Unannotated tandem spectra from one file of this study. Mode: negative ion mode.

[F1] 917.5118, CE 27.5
[71.012 <18> | 87.007 <9> | 89.023 <14> | 96.959 <12> | 101.023 <15> | 113.023 <8> | 125.023 <8> | 129.018 <13> | 135.029 <9> | 174.016 <9> | 175.024 <8> | 209.118 <100> | 211.133 <14> | 227.128 <11> | 277.217 <65> | 379.125 <9> | 397.134 <49> | 415.146 <10>]

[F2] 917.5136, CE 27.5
[71.012 <15> | 75.007 <5> | 83.049 <6> | 85.028 <5> | 87.008 <6> | 89.023 <12> | 101.023 <9> | 113.023 <7> | 125.023 <5> | 129.018 <26> | 135.029 <8> | 209.118 <100> | 210.121 <5> | 227.129 <9> | 277.217 <48> | 379.123 <9> | 397.135 <32> | 415.146 <7>]

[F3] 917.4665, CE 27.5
[71.013 <19> | 89.023 <17> | 96.959 <18> | 97.028 <7> | 101.023 <18> | 113.023 <13> | 195.137 <10> | 205.123 <9> | 223.133 <100> | 235.082 <7> | 277.217 <71> | 379.123 <11> | 397.135 <61> | 415.145 <12> | 603.265 <12> | 621.274 <12> | 881.486 <17> | 917.465 <55>]

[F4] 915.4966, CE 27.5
[71.013 <17> | 85.028 <5> | 87.007 <4> | 89.023 <14> | 101.023 <12> | 113.023 <8> | 125.023 <6> | 169.122 <4> | 197.118 <100> | 198.121 <4> | 235.082 <5> | 277.217 <51> | 278.220 <4> | 379.124 <9> | 397.135 <36> | 415.146 <8> | 577.248 <4> | 595.262 <4>]

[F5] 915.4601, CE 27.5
[71.012 <5> | 72.992 <5> | 75.007 <22> | 85.028 <9> | 87.008 <3> | 89.023 <3> | 97.028 <2> | 101.023 <2> | 115.002 <3> | 129.018 <100> | 130.021 <2> | 135.029 <42> | 171.102 <1> | 175.024 <4> | 197.117 <2> | 209.118 <3> | 247.045 <1> | 277.217 <6>]

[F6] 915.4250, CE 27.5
[85.028 <2> | 93.033 <1> | 125.023 <2> | 151.003 <4> | 178.997 <3> | 191.055 <8> | 226.027 <4> | 227.035 <2> | 243.029 <9> | 254.021 <4> | 255.029 <5> | 269.046 <2> | 271.025 <47> | 272.030 <3> | 300.027 <47> | 301.034 <11> | 463.088 <100> | 464.091 <6>]

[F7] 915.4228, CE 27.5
[71.012 <31> | 73.028 <11> | 83.012 <6> | 85.028 <19> | 89.023 <6> | 95.013 <5> | 96.959 <5> | 99.007 <6> | 101.023 <27> | 113.023 <19> | 161.045 <10> | 191.055 <4> | 209.154 <7> | 353.197 <29> | 371.207 <58> | 372.211 <4> | 413.218 <100> | 414.221 <6>]

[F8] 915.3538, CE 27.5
[71.012 <7> | 99.019 <13> | 140.033 <12> | 141.041 <100> | 167.020 <9> | 267.114 <11> | 285.124 <13> | 303.094 <53> | 356.140 <14> | 398.150 <24> | 561.215 <12> | 571.216 <10> | 579.224 <80> | 580.228 <10> | 597.237 <10> | 883.326 <60> | 884.332 <12> | 915.346 <15>]

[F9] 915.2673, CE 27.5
[99.044 <10> | 125.023 <7> | 161.045 <6> | 161.071 <17> | 175.087 <13> | 189.066 <41> | 203.082 <20> | 203.118 <6> | 229.098 <10> | 284.033 <37> | 285.040 <81> | 305.114 <31> | 323.125 <100> | 324.128 <5> | 365.135 <17> | 447.093 <83> | 448.096 <7> | 467.167 <51>]

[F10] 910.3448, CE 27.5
[128.034 <3> | 143.045 <3> | 254.078 <1> | 272.089 <6> | 458.211 <2> | 459.217 <2> | 476.167 <7> | 477.174 <3> | 491.189 <3> | 517.226 <5> | 535.181 <10> | 536.184 <2> | 549.197 <3> | 550.204 <2> | 605.219 <13> | 606.220 <1> | 637.248 <100> | 638.251 <18>]

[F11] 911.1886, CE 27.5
[151.003 <8> | 178.998 <3> | 227.034 <3> | 243.029 <5> | 255.030 <12> | 271.025 <28> | 272.030 <3> | 284.032 <22> | 285.040 <50> | 286.044 <4> | 299.020 <4> | 300.027 <53> | 301.035 <43> | 447.093 <45> | 448.096 <6> | 462.080 <3> | 463.088 <100> | 464.092 <7>]

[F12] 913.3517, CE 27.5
[71.012 <5> | 85.028 <6> | 93.033 <77> | 96.959 <3> | 113.023 <7> | 122.060 <3> | 137.023 <100> | 138.027 <3> | 149.023 <2> | 267.072 <15> | 335.062 <3> | 581.240 <18> | 599.250 <4> | 613.266 <9> | 631.275 <2> | 743.292 <8> | 775.319 <5> | 881.325 <7>]

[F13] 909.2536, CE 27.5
[71.013 <2> | 91.018 <4> | 97.003 <2> | 99.019 <10> | 109.028 <14> | 111.019 <3> | 135.008 <9> | 139.025 <2> | 140.033 <10> | 141.041 <100> | 153.018 <7> | 208.023 <4> | 303.095 <52> | 371.084 <26> | 421.099 <2> | 429.104 <9> | 801.196 <5> | 909.246 <5>]

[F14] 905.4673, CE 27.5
[71.013 <29> | 85.028 <11> | 89.023 <16> | 101.023 <19> | 113.023 <10> | 171.102 <13> | 183.139 <11> | 209.118 <14> | 211.133 <100> | 235.082 <17> | 253.093 <13> | 277.217 <97> | 281.249 <23> | 327.217 <22> | 379.124 <20> | 397.134 <44> | 591.265 <17> | 905.474 <41>]

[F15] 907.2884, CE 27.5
[71.013 <5> | 85.028 <4> | 99.008 <3> | 109.029 <3> | 113.023 <3> | 125.023 <3> | 133.028 <6> | 134.036 <3> | 149.024 <3> | 151.003 <5> | 175.039 <5> | 183.139 <5> | 193.050 <3> | 284.033 <9> | 285.040 <100> | 286.044 <4> | 331.066 <3> | 907.285 <28>]

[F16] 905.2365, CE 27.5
[71.012 <2> | 93.033 <62> | 108.020 <8> | 109.028 <9> | 135.008 <4> | 137.023 <100> | 138.027 <2> | 152.010 <9> | 153.018 <8> | 177.018 <3> | 284.033 <2> | 285.040 <8> | 299.078 <5> | 315.072 <14> | 339.072 <5> | 383.062 <3> | 429.103 <5> | 905.234 <3>]

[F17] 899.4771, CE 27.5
[71.012 <16> | 75.007 <28> | 89.023 <13> | 101.023 <10> | 113.023 <11> | 125.023 <8> | 209.118 <100> | 227.128 <23> | 235.082 <7> | 255.232 <43> | 277.216 <11> | 379.123 <14> | 397.134 <66> | 415.144 <10> | 589.253 <7> | 635.360 <8> | 653.371 <5> | 899.478 <32>]

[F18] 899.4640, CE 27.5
[71.013 <26> | 72.992 <5> | 75.007 <19> | 85.028 <7> | 87.007 <39> | 97.028 <5> | 101.023 <6> | 115.003 <61> | 127.039 <5> | 171.102 <24> | 175.024 <100> | 197.118 <19> | 211.133 <6> | 241.144 <5> | 277.217 <30> | 285.134 <7> | 781.438 <18> | 899.464 <17>]

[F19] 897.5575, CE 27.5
[69.879 <8> | 71.012 <6> | 84.020 <5> | 88.987 <6> | 89.023 <5> | 97.065 <7> | 101.023 <5> | 171.102 <15> | 193.122 <10> | 225.149 <15> | 235.082 <8> | 253.092 <19> | 277.217 <94> | 278.221 <5> | 341.233 <100> | 342.236 <5> | 577.324 <6> | 601.445 <4>]

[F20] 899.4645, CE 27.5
[71.013 <35> | 72.992 <11> | 75.008 <35> | 85.028 <12> | 87.007 <35> | 89.023 <9> | 101.023 <12> | 115.003 <62> | 171.102 <35> | 175.024 <100> | 197.118 <43> | 211.133 <10> | 253.093 <10> | 277.217 <84> | 285.134 <13> | 781.438 <38> | 821.428 <9> | 899.465 <70>]

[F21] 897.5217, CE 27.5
[71.013 <9> | 89.023 <5> | 97.028 <8> | 101.023 <5> | 171.102 <7> | 175.024 <7> | 197.117 <15> | 209.118 <6> | 211.133 <5> | 221.118 <7> | 223.133 <5> | 247.206 <5> | 253.092 <20> | 277.217 <10> | 291.196 <45> | 309.207 <100> | 310.211 <9> | 545.295 <6>]

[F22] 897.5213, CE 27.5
[71.012 <13> | 87.008 <10> | 101.023 <6> | 111.080 <11> | 113.024 <5> | 115.002 <14> | 175.024 <29> | 197.118 <46> | 209.117 <6> | 211.133 <12> | 221.118 <9> | 253.093 <23> | 277.217 <15> | 291.197 <28> | 309.207 <100> | 309.243 <5> | 310.210 <8> | 397.135 <5>]

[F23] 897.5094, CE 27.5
[71.013 <100> | 75.007 <17> | 85.028 <11> | 89.023 <22> | 101.023 <18> | 113.023 <10> | 125.023 <8> | 171.102 <43> | 199.097 <9> | 201.112 <7> | 207.102 <11> | 221.118 <41> | 235.082 <9> | 239.129 <19> | 255.233 <49> | 277.217 <32> | 397.135 <40> | 415.146 <12>]

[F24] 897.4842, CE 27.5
[71.013 <19> | 75.007 <3> | 85.028 <5> | 87.008 <4> | 89.023 <13> | 101.023 <13> | 113.023 <6> | 125.023 <5> | 171.102 <4> | 177.128 <11> | 195.138 <51> | 196.142 <3> | 221.066 <3> | 221.117 <5> | 239.128 <4> | 277.217 <48> | 397.134 <9> | 897.485 <100>]

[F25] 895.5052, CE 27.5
[71.013 <16> | 72.992 <18> | 75.007 <13> | 101.023 <13> | 111.080 <21> | 113.023 <13> | 197.118 <100> | 209.117 <33> | 211.134 <17> | 227.128 <16> | 253.093 <31> | 263.201 <21> | 289.181 <27> | 291.196 <26> | 307.192 <79> | 309.207 <96> | 445.209 <17> | 543.278 <23>]

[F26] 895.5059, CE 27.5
[71.012 <13> | 87.007 <8> | 101.023 <11> | 111.080 <10> | 113.023 <7> | 169.123 <7> | 191.143 <8> | 197.118 <59> | 209.118 <21> | 211.133 <12> | 245.190 <16> | 253.093 <33> | 263.201 <11> | 289.181 <73> | 291.197 <31> | 307.191 <89> | 308.196 <7> | 309.207 <100>]

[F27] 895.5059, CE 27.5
[71.013 <8> | 97.028 <8> | 101.023 <8> | 125.096 <7> | 163.112 <8> | 185.117 <7> | 191.144 <9> | 197.117 <32> | 209.118 <17> | 211.133 <8> | 245.191 <18> | 253.092 <28> | 263.202 <7> | 289.181 <87> | 291.197 <43> | 307.191 <86> | 309.207 <100> | 310.211 <7>]

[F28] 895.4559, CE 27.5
[71.013 <22> | 87.007 <3> | 89.023 <9> | 101.023 <8> | 113.023 <5> | 125.024 <3> | 179.055 <3> | 183.138 <8> | 207.102 <4> | 211.133 <100> | 212.137 <5> | 225.113 <4> | 235.082 <3> | 379.125 <5> | 397.135 <22> | 415.146 <4> | 591.266 <11> | 609.276 <10>]

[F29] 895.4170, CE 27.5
[71.012 <100> | 89.023 <19> | 97.028 <9> | 101.023 <16> | 109.065 <22> | 113.023 <10> | 125.023 <9> | 163.112 <12> | 171.102 <12> | 207.102 <53> | 209.118 <12> | 211.133 <74> | 225.113 <35> | 227.128 <9> | 397.135 <25> | 415.145 <9> | 799.373 <8> | 817.383 <21>]

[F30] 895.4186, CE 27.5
[71.013 <100> | 89.023 <16> | 97.028 <9> | 101.023 <15> | 109.065 <12> | 113.023 <10> | 163.112 <10> | 171.102 <9> | 183.138 <8> | 207.102 <39> | 209.118 <12> | 211.133 <73> | 225.113 <26> | 227.127 <10> | 397.135 <25> | 415.146 <9> | 799.372 <10> | 817.386 <22>]

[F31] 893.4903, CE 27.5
[71.012 <7> | 97.065 <7> | 101.023 <6> | 125.096 <9> | 163.112 <9> | 185.117 <11> | 191.143 <11> | 207.102 <6> | 209.118 <23> | 225.113 <5> | 237.112 <5> | 245.191 <22> | 253.093 <16> | 263.201 <6> | 289.181 <100> | 290.185 <6> | 307.191 <88> | 308.194 <5>]

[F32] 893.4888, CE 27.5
[71.013 <15> | 97.065 <11> | 101.023 <8> | 151.112 <8> | 163.112 <8> | 165.127 <8> | 181.123 <10> | 191.144 <9> | 209.118 <43> | 227.128 <8> | 235.082 <7> | 245.191 <20> | 253.092 <11> | 263.202 <15> | 289.181 <70> | 307.191 <100> | 445.209 <12> | 543.281 <10>]

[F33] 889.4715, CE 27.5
[61.987 <15> | 87.007 <9> | 96.959 <29> | 99.924 <9> | 101.023 <14> | 116.927 <100> | 171.102 <20> | 209.118 <28> | 211.133 <12> | 235.082 <16> | 253.093 <28> | 289.180 <43> | 307.191 <48> | 309.207 <24> | 327.217 <75> | 543.279 <11> | 563.309 <10> | 889.477 <42>]

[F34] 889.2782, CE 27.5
[71.013 <5> | 85.028 <3> | 93.033 <58> | 96.959 <6> | 123.044 <7> | 137.023 <100> | 149.023 <5> | 152.011 <5> | 164.047 <3> | 167.034 <21> | 175.039 <4> | 190.026 <8> | 205.050 <10> | 223.061 <5> | 337.093 <3> | 367.104 <9> | 505.135 <12> | 521.166 <9>]

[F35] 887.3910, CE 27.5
[71.012 <40> | 75.007 <23> | 85.028 <34> | 87.007 <11> | 89.023 <9> | 93.033 <10> | 95.013 <9> | 96.959 <10> | 99.008 <15> | 113.023 <40> | 137.023 <16> | 249.061 <17> | 267.072 <21> | 285.040 <27> | 309.082 <9> | 499.182 <12> | 515.081 <11> | 887.392 <100>]

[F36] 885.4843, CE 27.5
[61.987 <35> | 71.013 <25> | 73.028 <4> | 85.028 <5> | 87.007 <5> | 89.023 <18> | 101.023 <17> | 113.023 <8> | 119.034 <4> | 125.024 <5> | 165.127 <8> | 183.138 <55> | 209.117 <7> | 227.129 <7> | 277.217 <61> | 397.135 <18> | 415.144 <5> | 885.485 <100>]

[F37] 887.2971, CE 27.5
[61.987 <4> | 71.012 <8> | 85.028 <5> | 89.023 <4> | 93.033 <6> | 96.959 <5> | 101.023 <4> | 113.023 <7> | 133.028 <4> | 137.024 <10> | 149.023 <6> | 151.003 <5> | 284.032 <17> | 285.040 <100> | 286.043 <7> | 447.093 <22> | 515.083 <79> | 516.086 <7>]

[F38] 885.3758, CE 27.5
[71.012 <54> | 72.992 <15> | 75.007 <31> | 85.028 <55> | 87.007 <18> | 89.023 <13> | 96.959 <59> | 99.008 <20> | 109.029 <13> | 113.023 <47> | 119.049 <25> | 149.023 <16> | 163.039 <29> | 223.061 <18> | 249.061 <27> | 267.072 <25> | 285.040 <18> | 885.383 <100>]

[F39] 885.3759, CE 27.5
[71.012 <42> | 75.007 <22> | 85.028 <34> | 87.007 <14> | 89.023 <14> | 96.959 <17> | 99.007 <14> | 101.023 <12> | 113.023 <44> | 249.062 <17> | 267.072 <21> | 284.032 <12> | 285.040 <59> | 309.083 <13> | 447.092 <13> | 499.182 <13> | 515.082 <37> | 885.377 <100>]

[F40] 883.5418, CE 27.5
[61.987 <100> | 71.012 <8> | 85.028 <12> | 89.023 <9> | 97.028 <6> | 137.096 <6> | 171.102 <38> | 207.102 <9> | 211.133 <13> | 225.112 <13> | 229.144 <6> | 235.082 <10> | 253.092 <27> | 277.217 <78> | 309.207 <22> | 327.217 <98> | 545.296 <7> | 563.306 <10>]

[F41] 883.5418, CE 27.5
[61.987 <19> | 71.013 <10> | 85.028 <8> | 89.023 <5> | 101.023 <7> | 171.102 <21> | 211.133 <4> | 225.113 <4> | 229.144 <4> | 235.082 <23> | 253.093 <20> | 277.217 <100> | 278.221 <6> | 291.197 <5> | 309.206 <11> | 327.217 <58> | 545.297 <5> | 563.309 <4>]

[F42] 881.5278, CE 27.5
[61.987 <51> | 71.012 <35> | 101.023 <18> | 112.987 <22> | 142.997 <29> | 174.016 <41> | 175.024 <33> | 197.118 <36> | 201.112 <19> | 209.117 <33> | 211.133 <100> | 253.092 <40> | 255.232 <29> | 277.217 <93> | 291.197 <22> | 293.213 <90> | 309.206 <61> | 397.136 <28>]

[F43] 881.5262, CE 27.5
[61.987 <14> | 71.012 <43> | 89.023 <25> | 101.023 <24> | 113.023 <13> | 142.998 <13> | 197.118 <41> | 201.112 <84> | 209.118 <86> | 211.133 <38> | 227.130 <15> | 253.092 <33> | 255.233 <76> | 277.217 <40> | 291.196 <18> | 293.212 <100> | 309.207 <60> | 397.134 <59>]

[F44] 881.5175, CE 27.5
[71.012 <36> | 89.023 <22> | 101.023 <27> | 112.987 <18> | 142.998 <22> | 174.016 <26> | 175.024 <17> | 201.112 <73> | 209.118 <100> | 211.133 <51> | 227.129 <16> | 253.093 <22> | 255.233 <69> | 277.217 <69> | 291.196 <14> | 293.212 <37> | 309.207 <45> | 397.135 <65>]

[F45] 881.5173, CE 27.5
[71.013 <34> | 87.008 <16> | 89.023 <20> | 101.023 <21> | 112.987 <17> | 113.023 <17> | 142.998 <19> | 174.016 <23> | 201.113 <70> | 209.118 <100> | 211.133 <44> | 227.129 <17> | 253.093 <16> | 255.233 <75> | 277.217 <74> | 293.213 <29> | 309.207 <25> | 397.135 <65>]

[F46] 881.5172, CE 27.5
[71.013 <31> | 89.023 <25> | 101.023 <18> | 174.016 <12> | 201.113 <71> | 209.118 <100> | 211.133 <30> | 227.128 <16> | 235.081 <12> | 253.093 <21> | 255.233 <85> | 277.218 <22> | 291.197 <26> | 293.212 <53> | 309.207 <52> | 379.125 <12> | 397.135 <69> | 415.148 <14>]

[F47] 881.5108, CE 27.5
[71.012 <35> | 87.007 <12> | 89.023 <22> | 101.023 <22> | 125.023 <10> | 142.997 <10> | 174.016 <15> | 201.112 <82> | 209.118 <100> | 211.133 <27> | 227.127 <14> | 235.082 <9> | 255.233 <83> | 277.217 <34> | 309.207 <11> | 379.124 <12> | 397.134 <74> | 415.144 <18>]

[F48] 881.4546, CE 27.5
[71.012 <39> | 87.008 <18> | 89.023 <17> | 101.023 <15> | 112.987 <21> | 115.002 <16> | 142.998 <29> | 174.016 <39> | 175.024 <27> | 201.113 <51> | 209.118 <84> | 211.133 <100> | 253.093 <19> | 255.232 <68> | 277.217 <62> | 293.212 <16> | 309.207 <31> | 397.135 <50>]

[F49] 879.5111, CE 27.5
[71.012 <11> | 89.023 <7> | 101.023 <8> | 171.102 <6> | 185.117 <5> | 195.138 <10> | 209.117 <8> | 223.133 <6> | 225.113 <5> | 245.191 <8> | 253.092 <24> | 255.232 <9> | 275.201 <8> | 289.181 <47> | 293.212 <100> | 294.215 <9> | 307.191 <46> | 397.135 <5>]

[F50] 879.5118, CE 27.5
[71.013 <23> | 89.023 <15> | 101.023 <12> | 171.102 <23> | 197.118 <10> | 201.113 <10> | 225.113 <27> | 245.191 <10> | 253.093 <25> | 255.233 <37> | 289.181 <64> | 291.197 <27> | 293.212 <100> | 294.215 <10> | 307.191 <52> | 309.208 <19> | 397.135 <22> | 861.487 <10>]

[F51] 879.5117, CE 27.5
[71.012 <16> | 89.023 <8> | 101.023 <10> | 171.102 <8> | 195.138 <8> | 209.118 <20> | 223.133 <8> | 227.128 <9> | 245.191 <7> | 253.092 <22> | 263.202 <11> | 277.216 <9> | 289.181 <17> | 293.212 <100> | 294.216 <10> | 307.191 <40> | 445.207 <10> | 543.281 <9>]

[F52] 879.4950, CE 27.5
[71.012 <16> | 85.028 <4> | 89.023 <11> | 97.028 <5> | 99.008 <18> | 101.023 <11> | 113.023 <5> | 125.096 <8> | 163.112 <11> | 171.101 <7> | 181.122 <16> | 199.134 <7> | 207.102 <23> | 225.113 <29> | 243.123 <13> | 255.233 <41> | 397.135 <9> | 879.495 <100>]

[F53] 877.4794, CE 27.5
[69.033 <4> | 71.013 <18> | 85.028 <4> | 87.007 <4> | 89.023 <11> | 101.023 <13> | 113.023 <5> | 119.034 <2> | 151.112 <3> | 161.096 <4> | 179.107 <6> | 197.118 <39> | 209.118 <6> | 255.232 <52> | 256.236 <4> | 269.247 <4> | 397.133 <6> | 877.479 <100>]

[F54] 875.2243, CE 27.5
[71.013 <5> | 123.008 <7> | 124.016 <15> | 125.023 <52> | 137.023 <6> | 149.024 <7> | 149.995 <27> | 153.018 <5> | 168.005 <66> | 169.013 <7> | 175.039 <4> | 223.061 <4> | 313.056 <10> | 331.067 <100> | 332.070 <5> | 399.056 <25> | 713.261 <12> | 875.220 <11>]

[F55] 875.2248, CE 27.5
[69.033 <3> | 97.028 <3> | 123.008 <6> | 124.015 <16> | 125.023 <55> | 137.023 <3> | 149.023 <5> | 149.995 <30> | 151.003 <4> | 164.047 <3> | 168.005 <64> | 169.013 <6> | 175.039 <2> | 313.056 <10> | 331.067 <100> | 332.070 <4> | 399.056 <27> | 875.221 <10>]

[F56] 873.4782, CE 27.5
[70.022 <28> | 71.012 <13> | 96.959 <22> | 116.927 <47> | 133.015 <15> | 150.041 <41> | 171.102 <10> | 209.118 <16> | 235.083 <11> | 253.093 <32> | 277.217 <17> | 291.197 <22> | 293.210 <10> | 309.207 <100> | 310.210 <14> | 327.219 <9> | 796.539 <9> | 873.477 <47>]

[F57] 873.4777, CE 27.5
[71.013 <15> | 74.996 <10> | 88.987 <11> | 114.933 <13> | 116.928 <12> | 171.102 <13> | 180.174 <9> | 197.118 <34> | 211.134 <20> | 253.093 <26> | 277.216 <18> | 291.197 <29> | 293.212 <10> | 301.030 <9> | 309.207 <100> | 603.686 <10> | 763.972 <12> | 873.474 <30>]

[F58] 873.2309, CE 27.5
[71.013 <34> | 72.992 <7> | 75.007 <17> | 85.028 <35> | 87.008 <12> | 89.023 <11> | 96.959 <7> | 99.007 <15> | 109.028 <29> | 113.023 <42> | 135.008 <9> | 153.018 <10> | 249.061 <8> | 267.072 <100> | 291.072 <12> | 335.062 <17> | 447.116 <5> | 873.227 <14>]

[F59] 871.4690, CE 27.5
[71.013 <22> | 83.013 <3> | 85.028 <7> | 87.008 <4> | 89.023 <18> | 97.028 <3> | 97.065 <8> | 101.023 <10> | 113.023 <5> | 125.023 <8> | 151.111 <13> | 169.123 <47> | 211.133 <6> | 213.113 <6> | 277.217 <42> | 278.222 <5> | 397.133 <6> | 871.469 <100>]

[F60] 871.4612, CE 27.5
[71.013 <23> | 89.023 <15> | 96.959 <11> | 101.023 <21> | 151.111 <15> | 169.123 <49> | 197.118 <17> | 211.133 <9> | 253.092 <10> | 277.217 <44> | 278.221 <9> | 289.182 <18> | 291.197 <9> | 307.192 <24> | 309.207 <38> | 397.137 <13> | 736.902 <9> | 871.466 <100>]

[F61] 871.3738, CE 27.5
[71.013 <45> | 89.023 <18> | 96.959 <100> | 98.955 <13> | 101.023 <16> | 171.102 <13> | 179.055 <11> | 183.139 <16> | 199.097 <16> | 207.103 <14> | 209.118 <19> | 211.133 <52> | 225.112 <15> | 227.129 <13> | 397.135 <36> | 415.145 <10> | 817.390 <14> | 835.392 <12>]

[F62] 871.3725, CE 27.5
[71.013 <30> | 89.023 <19> | 96.959 <100> | 101.023 <17> | 113.023 <10> | 171.102 <16> | 183.138 <12> | 199.097 <11> | 207.102 <12> | 209.118 <23> | 211.133 <40> | 225.112 <14> | 227.128 <11> | 309.206 <10> | 327.216 <15> | 397.135 <24> | 835.394 <11> | 871.381 <10>]

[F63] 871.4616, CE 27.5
[71.012 <17> | 96.959 <100> | 101.023 <15> | 116.927 <83> | 117.927 <27> | 171.102 <29> | 197.117 <36> | 209.118 <26> | 211.134 <28> | 253.092 <36> | 277.218 <16> | 289.180 <77> | 291.197 <26> | 293.213 <16> | 309.207 <75> | 341.234 <15> | 397.135 <23> | 871.463 <50>]

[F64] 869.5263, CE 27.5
[71.012 <7> | 89.023 <7> | 96.959 <23> | 97.065 <8> | 101.023 <6> | 111.080 <6> | 116.928 <8> | 171.102 <17> | 193.122 <8> | 197.118 <40> | 211.133 <14> | 225.149 <13> | 243.160 <7> | 253.092 <32> | 291.197 <21> | 309.207 <78> | 341.233 <100> | 342.236 <7>]

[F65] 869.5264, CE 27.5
[71.012 <8> | 89.023 <6> | 96.959 <13> | 97.065 <7> | 101.023 <7> | 111.080 <7> | 171.102 <21> | 193.123 <9> | 197.118 <33> | 211.133 <12> | 225.149 <12> | 243.160 <6> | 253.093 <31> | 291.196 <30> | 309.207 <73> | 341.233 <100> | 342.236 <7> | 633.435 <6>]

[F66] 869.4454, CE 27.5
[71.012 <20> | 85.028 <5> | 87.007 <6> | 89.023 <16> | 96.959 <16> | 97.028 <5> | 101.023 <14> | 113.023 <7> | 125.023 <7> | 183.138 <7> | 211.133 <100> | 235.081 <8> | 277.217 <50> | 289.180 <7> | 307.192 <8> | 379.124 <8> | 397.135 <39> | 415.147 <6>]

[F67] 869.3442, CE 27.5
[71.013 <91> | 73.028 <79> | 83.013 <27> | 85.028 <11> | 89.023 <49> | 101.023 <100> | 113.023 <38> | 119.034 <24> | 125.023 <5> | 131.034 <10> | 143.034 <11> | 149.045 <19> | 161.045 <35> | 179.055 <8> | 221.066 <10> | 311.091 <7> | 326.115 <6> | 341.139 <9>]

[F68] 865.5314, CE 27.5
[71.013 <5> | 80.964 <5> | 89.023 <3> | 97.028 <4> | 101.023 <5> | 161.044 <2> | 165.127 <3> | 171.101 <3> | 195.139 <2> | 211.133 <3> | 235.082 <6> | 247.206 <3> | 253.092 <15> | 277.217 <100> | 278.220 <8> | 291.196 <31> | 309.207 <62> | 310.210 <5>]

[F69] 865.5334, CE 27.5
[71.013 <8> | 89.023 <7> | 101.023 <6> | 113.023 <4> | 195.138 <8> | 209.118 <20> | 210.121 <12> | 223.133 <4> | 235.082 <3> | 253.093 <20> | 255.233 <12> | 256.236 <8> | 275.202 <5> | 293.212 <100> | 294.215 <7> | 397.133 <6> | 398.138 <5> | 399.141 <4>]

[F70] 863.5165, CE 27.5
[71.012 <5> | 80.964 <5> | 97.065 <5> | 101.023 <5> | 125.096 <4> | 163.112 <4> | 185.117 <4> | 191.143 <7> | 209.117 <10> | 237.112 <4> | 245.191 <14> | 253.092 <16> | 277.217 <100> | 278.220 <6> | 289.181 <80> | 290.184 <6> | 307.191 <59> | 308.195 <4>]

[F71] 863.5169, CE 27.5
[69.879 <12> | 71.013 <10> | 89.023 <6> | 93.033 <7> | 101.023 <10> | 119.086 <10> | 135.081 <29> | 171.102 <63> | 209.117 <10> | 249.150 <11> | 253.093 <13> | 277.217 <100> | 278.222 <8> | 289.181 <41> | 307.192 <41> | 525.269 <11> | 543.282 <10> | 785.480 <11>]

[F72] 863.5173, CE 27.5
[71.013 <5> | 89.023 <4> | 101.023 <4> | 109.065 <7> | 111.044 <2> | 145.065 <2> | 195.138 <2> | 245.191 <5> | 253.092 <7> | 277.217 <62> | 278.220 <5> | 287.165 <2> | 289.181 <100> | 290.184 <9> | 291.196 <2> | 307.192 <5> | 397.133 <3> | 525.268 <3>]

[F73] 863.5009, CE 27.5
[71.013 <23> | 73.028 <3> | 85.028 <4> | 89.023 <19> | 97.029 <4> | 101.023 <15> | 113.023 <8> | 119.034 <5> | 125.023 <5> | 165.128 <6> | 183.138 <48> | 221.067 <4> | 227.128 <4> | 255.233 <74> | 256.236 <5> | 291.196 <3> | 397.135 <9> | 863.501 <100>]

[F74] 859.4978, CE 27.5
[89.023 <4> | 116.927 <5> | 171.102 <10> | 211.133 <7> | 235.082 <14> | 253.092 <35> | 277.217 <55> | 278.219 <4> | 291.197 <6> | 309.207 <25> | 327.217 <100> | 328.221 <7> | 513.307 <5> | 545.295 <19> | 563.306 <18> | 587.428 <7> | 823.522 <7> | 859.495 <20>]

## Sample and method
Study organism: Wisteria sinensis
Acquired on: Q Exactive
Title: Reference metabolome of Wisteria sinensis, several tissues, redundant spectra removed
